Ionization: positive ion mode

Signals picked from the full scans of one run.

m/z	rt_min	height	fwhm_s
909.798	17.61	1.9e1	7
385.295	17.61	1.9e1	6
243.941	17.61	1.8e1	7
105.954	17.61	1.8e1	4
294.935	17.62	2.9e1	5
480.451	17.62	2.9e1	6
1113.755	17.62	1.8e1	5
643.590	17.63	6.0e1	4
627.569	17.63	5.2e1	4
691.669	17.63	4.8e1	4
1006.753	17.63	3.8e1	4
544.470	17.63	3.2e1	2
492.449	17.63	2.7e1	3
841.795	17.63	1.6e1	4
702.671	17.64	5.9e1	8
496.487	17.64	3.9e1	5
666.827	17.64	3.3e1	5
431.918	17.64	3.1e1	5
1210.718	17.64	2.9e1	6
507.468	17.64	2.7e1	2
484.496	17.64	2.4e1	6
1178.768	17.65	6.6e1	8
870.771	17.65	4.9e1	9
1142.719	17.65	3.6e1	10
523.506	17.65	3.6e1	4
740.681	17.65	3.4e1	3
542.454	17.65	1.6e1	5
1246.768	17.66	6.0e1	4
938.752	17.66	5.0e1	6
877.838	17.66	4.8e1	5
494.473	17.66	3.8e1	3
1081.813	17.66	3.4e1	3
1382.742	17.66	3.2e1	9
944.797	17.66	2.1e1	5
666.674	17.66	6.5e1	5
809.854	17.66	5.2e1	9
1314.743	17.66	4.7e1	5
582.868	17.66	2.4e1	5
468.456	17.66	1.9e1	6
635.629	17.67	7.1e1	4
659.619	17.67	6.3e1	10
1246.756	17.67	5.8e1	6
655.591	17.67	5.0e1	16
570.589	17.67	4.7e1	4
1006.764	17.67	3.9e1	10
699.646	17.67	3.4e1	4
839.851	17.67	3.3e1	3
697.657	17.67	2.6e1	6
1346.692	17.67	2.2e1	4
736.672	17.67	2.1e1	4
687.430	17.67	1.5e1	4
651.660	17.68	6.1e1	7
716.683	17.68	5.8e1	4
938.765	17.68	5.0e1	9
401.937	17.68	4.6e1	15
605.894	17.68	4.5e1	6
1278.709	17.68	3.3e1	8
1076.766	17.68	2.4e1	5
991.827	17.68	1.8e1	4
565.551	17.69	6.1e1	6
556.570	17.69	3.8e1	5
1144.775	17.69	2.3e1	7
481.446	17.69	1.4e1	4
656.599	17.70	6.3e1	10
589.546	17.70	5.8e1	6
586.535	17.70	5.4e1	4
673.883	17.70	5.1e1	13
718.706	17.70	5.0e1	7
542.557	17.70	4.0e1	3
712.663	17.70	3.4e1	3
507.461	17.70	3.2e1	5
446.897	17.70	2.9e1	4
478.432	17.70	2.7e1	7
1353.747	17.70	2.0e1	6
591.567	17.71	7.3e1	5
551.530	17.71	6.5e1	20
629.573	17.71	6.3e1	10
549.506	17.71	5.6e1	5
508.485	17.71	5.0e1	8
513.517	17.71	2.6e1	7
751.763	17.71	1.8e1	4
645.604	17.72	7.3e1	8
560.508	17.72	7.1e1	8
741.871	17.72	5.0e1	5
657.597	17.72	4.8e1	7
641.570	17.72	4.3e1	4
572.511	17.72	4.3e1	4
585.497	17.72	4.2e1	3
945.839	17.72	4.1e1	12
406.335	17.72	3.8e1	4
710.654	17.72	3.6e1	4
604.872	17.72	2.1e1	3
734.770	17.72	6.4e1	5
519.460	17.72	2.9e1	7
1217.794	17.72	2.7e1	8
651.873	17.72	1.5e1	7
553.550	17.73	6.6e1	6
563.522	17.73	6.2e1	4
684.640	17.73	6.0e1	14
469.926	17.73	5.8e1	12
546.502	17.73	5.8e1	6
1110.796	17.73	5.3e1	4
569.581	17.73	5.1e1	5
605.904	17.73	4.7e1	6
497.465	17.73	2.5e1	8
1285.781	17.73	1.9e1	4
429.307	17.73	1.7e1	6
537.509	17.74	6.3e1	5
558.501	17.74	5.2e1	4
726.682	17.74	4.0e1	6
443.328	17.74	2.6e1	3
338.340	17.74	2.3e1	4
534.498	17.75	6.9e1	10
700.668	17.75	6.0e1	12
512.506	17.75	5.5e1	4
685.432	17.75	4.1e1	6
506.468	17.75	4.1e1	6
712.671	17.75	4.1e1	5
491.423	17.75	2.6e1	8
761.658	17.75	1.8e1	3
686.653	17.76	7.1e1	12
601.535	17.76	6.3e1	3
663.651	17.76	5.5e1	4
561.510	17.76	5.3e1	4
716.706	17.76	5.1e1	9
714.677	17.76	4.8e1	7
583.592	17.76	4.6e1	10
532.483	17.76	4.5e1	7
498.503	17.76	4.4e1	5
639.646	17.76	4.4e1	4
584.600	17.76	4.2e1	3
585.517	17.76	4.2e1	4
559.493	17.76	4.1e1	10
544.478	17.76	4.1e1	5
504.453	17.76	2.5e1	9
587.522	17.77	6.9e1	16
670.625	17.77	6.3e1	10
586.522	17.77	5.8e1	10
518.463	17.77	4.4e1	15
741.886	17.77	4.4e1	3
523.495	17.77	4.2e1	6
498.494	17.77	4.2e1	8
413.270	17.77	3.7e1	3
521.474	17.77	3.7e1	6
509.476	17.77	3.4e1	7
740.700	17.77	3.0e1	6
633.601	17.77	7.4e1	8
103.956	17.77	6.9e1	5
589.536	17.77	6.4e1	13
673.647	17.77	5.3e1	4
494.465	17.77	4.3e1	6
500.514	17.77	3.2e1	4
468.446	17.77	2.4e1	4
553.541	17.78	6.4e1	4
710.671	17.78	4.0e1	6
406.331	17.78	4.0e1	4
1278.722	17.78	2.1e1	4
567.564	17.79	7.0e1	6
597.603	17.79	6.0e1	3
691.689	17.79	4.6e1	7
685.641	17.80	5.5e1	3
683.624	17.80	4.4e1	4
103.508	17.82	6.5e1	2
377.789	17.82	4.0e1	2
262.862	17.83	5.7e1	4
183.969	17.83	5.1e1	3
244.892	17.83	3.5e1	4
108.962	17.83	3.0e1	5
358.815	17.85	6.0e1	6
124.959	17.85	2.9e1	3
328.886	17.86	4.4e1	3
304.889	17.86	4.1e1	4
130.008	17.86	1.2e1	3
110.520	17.87	4.8e1	13
254.915	17.88	6.6e1	4
239.889	17.88	6.0e1	5
117.934	17.88	2.5e1	16
176.976	17.88	1.9e1	5
348.788	17.88	2.2e1	4
395.774	17.88	1.3e1	4
133.926	17.89	6.5e1	3
253.834	17.89	2.5e1	4
379.779	17.89	2.1e1	6
292.866	17.89	1.9e1	5
108.966	17.89	1.8e1	4
294.860	17.90	4.8e1	6
525.698	17.90	1.4e1	5
176.970	17.91	2.9e1	7
127.967	17.91	2.6e1	5
246.863	17.92	6.9e1	4
453.790	17.92	4.7e1	3
480.718	17.92	2.5e1	5
287.892	17.93	6.3e1	7
137.985	17.93	3.9e1	5
363.796	17.93	3.6e1	5
127.456	17.93	1.8e1	14
459.740	17.93	1.6e1	7
105.961	17.93	1.2e1	5
244.866	17.93	1.1e1	4
153.956	17.94	4.4e1	3
109.021	17.94	2.4e1	7
230.885	17.94	2.2e1	8
423.774	17.94	1.7e1	6
350.869	17.95	3.5e1	3
133.972	17.95	2.9e1	12
532.689	17.95	1.5e1	4
160.966	17.95	1.2e1	4
338.845	17.96	6.6e1	12
236.951	17.96	3.7e1	9
308.860	17.96	1.3e1	6
414.748	17.97	5.7e1	15
131.974	17.97	2.4e1	4
206.428	17.97	1.7e1	5
171.992	17.98	6.8e1	16
578.671	17.98	2.1e1	4
127.963	17.98	1.5e1	4
125.470	17.99	2.9e1	8
225.897	17.99	1.9e1	4
332.877	17.99	1.6e1	8
508.736	17.99	1.4e1	5
310.845	17.99	6.1e1	5
246.866	17.99	4.8e1	5
223.913	17.99	3.2e1	8
484.798	17.99	1.3e1	5
165.447	18.00	6.1e1	14
115.970	18.00	3.8e1	8
122.965	18.00	1.7e1	7
369.741	18.00	1.5e1	5
166.445	18.00	1.2e1	5
455.763	18.01	3.7e1	2
145.931	18.01	3.2e1	5
501.759	18.01	1.3e1	6
134.475	18.02	2.5e1	7
103.962	18.02	1.6e1	4
405.775	18.02	1.5e1	5
256.887	18.03	2.3e1	5
195.916	18.03	2.2e1	5
605.650	18.03	1.6e1	3
127.967	18.03	1.4e1	7
502.752	18.03	1.3e1	3
241.891	18.04	3.2e1	7
174.450	18.04	1.4e1	9
263.865	18.05	2.6e1	4
241.391	18.05	2.4e1	8
148.468	18.05	1.3e1	3
173.947	18.05	1.1e1	3
172.952	18.05	1.8e1	4
287.887	18.06	6.9e1	6
410.771	18.06	3.1e1	6
415.750	18.06	3.0e1	5
225.888	18.06	1.5e1	5
115.967	18.07	4.9e1	7
143.963	18.07	4.5e1	7
185.918	18.07	2.9e1	6
223.908	18.07	2.2e1	5
134.475	18.07	1.8e1	9
339.843	18.07	1.1e1	3
363.789	18.08	3.3e1	6
146.979	18.08	2.4e1	5
153.944	18.08	2.2e1	9
195.919	18.08	2.0e1	5
139.966	18.09	7.0e1	7
144.937	18.09	2.0e1	6
140.992	18.09	1.9e1	7
166.443	18.09	1.3e1	6
131.930	18.10	2.1e1	3
318.778	18.10	1.3e1	5
140.960	18.10	2.0e1	9
291.850	18.10	1.9e1	5
556.709	18.10	1.3e1	4
143.958	18.11	4.6e1	7
185.965	18.11	2.0e1	4
277.856	18.11	1.6e1	5
369.759	18.11	1.3e1	7
415.761	18.12	2.4e1	7
171.994	18.13	2.7e1	8
260.885	18.13	1.9e1	4
166.451	18.13	1.5e1	2
288.893	18.13	1.4e1	4
439.783	18.13	1.4e1	4
100.511	18.15	1.5e1	5
311.849	18.16	1.5e1	5
115.970	18.16	4.2e1	3
336.864	18.16	1.9e1	6
287.888	18.17	5.2e1	5
310.853	18.17	4.2e1	4
145.929	18.17	3.7e1	6
144.982	18.17	1.5e1	4
210.919	18.18	3.1e1	6
260.870	18.19	1.4e1	5
143.961	18.21	3.8e1	20
111.968	18.21	4.5e1	5
131.969	18.22	2.0e1	6
112.018	18.22	1.2e1	7
125.966	18.22	1.2e1	3
406.787	18.24	1.3e1	5
118.942	18.25	1.9e1	3
153.940	18.25	1.7e1	5
144.936	18.26	1.6e1	4
114.969	18.27	4.9e1	7
139.964	18.28	4.4e1	4
259.898	18.28	1.5e1	7
414.748	18.29	2.4e1	3
117.936	18.30	3.0e1	8
118.946	18.30	2.8e1	3
195.919	18.30	2.0e1	9
112.958	18.31	3.4e1	9
111.969	18.32	4.2e1	5
276.898	18.32	1.6e1	3
310.855	18.33	2.5e1	3
408.778	18.33	1.9e1	4
415.748	18.33	1.4e1	6
145.937	18.36	3.7e1	2
111.022	18.36	1.6e1	6
236.943	18.36	1.4e1	6
414.743	18.37	2.7e1	3
338.841	18.38	2.8e1	6
107.950	18.38	1.7e1	5
334.868	18.38	1.3e1	5
163.946	18.38	1.3e1	7
287.877	18.42	1.4e1	5
303.878	18.42	1.3e1	4
182.957	18.43	1.8e1	4
163.939	18.43	1.2e1	3
142.962	18.43	3.6e1	8
414.738	18.43	2.4e1	5
234.944	18.44	2.3e1	5
128.951	18.46	5.8e1	7
100.935	18.49	1.5e1	5
139.962	18.51	3.9e1	8
146.936	18.51	1.9e1	4
100.931	18.53	1.8e1	3
107.951	18.54	1.9e1	5
414.751	18.54	1.5e1	4
128.953	18.56	5.5e1	6
142.959	18.56	3.1e1	11
262.867	18.56	1.3e1	5
145.930	18.57	4.2e1	8
263.864	18.57	2.7e1	9
363.795	18.58	1.4e1	3
258.887	18.60	4.5e1	6
135.943	18.61	3.0e1	11
246.860	18.61	2.4e1	5
100.935	18.61	1.8e1	5
128.951	18.64	5.3e1	6
414.741	18.64	1.2e1	3
262.857	18.65	1.3e1	4
235.873	18.66	1.3e1	5
241.882	18.68	1.2e1	3
146.935	18.69	2.1e1	5
107.950	18.69	2.0e1	6
193.920	18.70	2.9e1	10
258.889	18.71	3.1e1	3
159.973	18.73	1.8e1	5
145.934	18.74	4.6e1	7
146.940	18.76	2.5e1	6
186.958	18.76	3.2e1	5
163.938	18.76	1.4e1	8
139.963	18.77	2.8e1	3
118.943	18.79	6.4e1	49
182.965	18.79	1.5e1	5
100.931	18.80	2.1e1	8
258.880	18.81	2.6e1	5
135.945	18.82	3.9e1	27
146.936	18.82	2.6e1	4
112.958	18.84	1.2e1	8
186.957	18.86	3.5e1	4
143.957	18.90	3.5e1	7
142.961	18.92	2.5e1	6
186.955	18.93	4.1e1	4
246.868	18.94	1.3e1	4
263.862	18.94	1.2e1	4
145.933	18.95	4.3e1	9
128.950	18.96	4.4e1	20
143.961	18.96	3.7e1	11
258.889	18.97	1.9e1	5
107.953	18.98	2.0e1	8
130.966	19.02	3.7e1	21
114.967	19.07	1.9e1	6
143.959	19.09	2.6e1	2
146.935	19.12	2.4e1	8
163.941	19.12	2.1e1	5
145.933	19.13	4.3e1	6
135.947	19.14	3.9e1	19
143.957	19.20	3.9e1	7
107.950	19.20	2.7e1	4
139.966	19.20	1.4e1	7
128.949	19.22	3.1e1	4
146.939	19.23	1.7e1	8
145.929	19.25	4.2e1	7
130.968	19.25	3.5e1	6
139.961	19.25	1.9e1	3
158.964	19.28	5.3e1	7
128.953	19.31	3.8e1	12
107.954	19.31	1.8e1	8
142.965	19.32	1.3e1	5
145.933	19.34	4.3e1	4
146.935	19.36	1.9e1	4
142.959	19.44	1.3e1	4
